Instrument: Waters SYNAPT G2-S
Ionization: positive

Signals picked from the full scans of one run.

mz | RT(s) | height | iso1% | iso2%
364.865 | 8 | 2.0e2 | - | -
177.127 | 8 | 1.6e2 | - | -
156.077 | 13 | 1.6e2 | - | -
173.078 | 15 | 1.2e2 | - | -
219.081 | 15 | 1.2e2 | - | -
358.172 | 19 | 1.4e2 | - | -
428.030 | 21 | 1.4e2 | - | -
139.050 | 25 | 7.5e1 | - | -
280.092 | 26 | 1.8e2 | - | -
180.105 | 27 | 2.7e2 | - | -
121.040 | 27 | 1.4e2 | - | -
239.150 | 27 | 1.2e2 | - | -
129.102 | 27 | 1.0e2 | - | -
382.875 | 29 | 8.4e1 | - | -
278.902 | 31 | 1.6e2 | - | -
368.882 | 31 | 1.4e2 | - | -
136.062 | 32 | 1.6e2 | - | -
140.002 | 33 | 2.0e2 | - | -
428.036 | 34 | 2.1e2 | - | -
113.071 | 34 | 1.7e2 | - | -
358.172 | 35 | 1.1e2 | - | -
297.057 | 37 | 3.8e2 | - | -
192.158 | 39 | 1.2e2 | - | -
194.119 | 40 | 3.8e2 | - | -
280.095 | 40 | 3.2e2 | - | -
195.122 | 41 | 1.1e2 | - | -
122.059 | 41 | 8.8e1 | - | -
180.104 | 42 | 2.3e2 | - | -
170.128 | 49 | 1.7e2 | - | -
157.043 | 49 | 1.5e2 | - | -
352.908 | 51 | 3.2e2 | - | -
129.102 | 51 | 1.5e2 | - | -
177.127 | 51 | 1.2e2 | - | -
396.915 | 52 | 8.5e1 | - | -
338.867 | 53 | 1.4e2 | - | -
311.164 | 56 | 1.9e2 | - | -
398.833 | 56 | 7.8e1 | - | -
364.867 | 57 | 1.8e2 | - | -
199.180 | 58 | 1.3e2 | - | -
280.097 | 59 | 3.9e2 | - | -
136.062 | 59 | 1.1e2 | - | -
171.148 | 60 | 5.3e2 | - | -
278.903 | 63 | 1.8e2 | - | -
768.116 | 63 | 1.1e2 | - | -
428.036 | 64 | 2.2e2 | - | -
119.086 | 65 | 8.8e1 | - | -
348.070 | 67 | 8.8e2 | - | -
194.117 | 67 | 6.1e2 | - | -
136.062 | 67 | 2.4e2 | - | -
170.129 | 67 | 1.5e2 | - | -
137.044 | 67 | 1.4e2 | - | -
257.065 | 67 | 1.0e2 | - | -
140.003 | 68 | 1.5e2 | - | -
161.061 | 69 | 1.7e2 | - | -
277.088 | 73 | 9.1e2 | - | -
162.113 | 73 | 6.4e2 | - | -
258.110 | 73 | 2.4e2 | - | -
138.055 | 74 | 5.4e2 | - | -
242.099 | 74 | 2.9e2 | - | -
139.051 | 74 | 1.4e2 | - | -
121.040 | 75 | 2.2e2 | - | -
293.060 | 75 | 1.9e2 | - | -
170.130 | 75 | 1.6e2 | - | -
278.904 | 75 | 1.5e2 | - | -
154.073 | 76 | 7.1e2 | - | -
126.077 | 78 | 5.4e2 | - | -
177.127 | 79 | 2.1e2 | - | -
194.118 | 80 | 3.8e2 | - | -
137.059 | 80 | 1.0e2 | - | -
170.118 | 83 | 8.4e2 | - | -
150.112 | 84 | 4.1e2 | - | -
113.072 | 84 | 2.3e2 | - | -
195.099 | 84 | 1.9e2 | - | -
327.201 | 85 | 7.5e2 | - | -
283.173 | 85 | 7.1e2 | - | -
388.253 | 85 | 3.1e2 | - | -
180.103 | 86 | 4.5e2 | - | -
133.087 | 86 | 3.7e2 | - | -
111.092 | 86 | 3.3e2 | - | -
257.066 | 86 | 2.9e2 | - | -
167.107 | 86 | 2.7e2 | - | -
371.226 | 87 | 5.3e2 | - | -
170.129 | 87 | 4.2e2 | - | -
168.999 | 87 | 2.4e2 | - | -
154.983 | 87 | 1.7e2 | - | -
183.968 | 87 | 1.4e2 | - | -
197.130 | 87 | 1.3e2 | - | -
121.102 | 87 | 1.1e2 | - | -
297.058 | 88 | 7.1e2 | - | -
357.169 | 88 | 3.5e2 | 39 | -
225.110 | 89 | 2.9e2 | - | -
313.033 | 89 | 1.9e2 | - | -
311.162 | 89 | 1.3e2 | - | -
161.098 | 89 | 1.0e2 | - | -
199.180 | 90 | 1.2e2 | - | -
274.930 | 92 | 3.4e2 | - | -
149.024 | 94 | 3.7e2 | - | -
278.903 | 97 | 2.1e2 | - | -
183.988 | 99 | 1.5e2 | - | -
382.876 | 99 | 1.2e2 | - | -
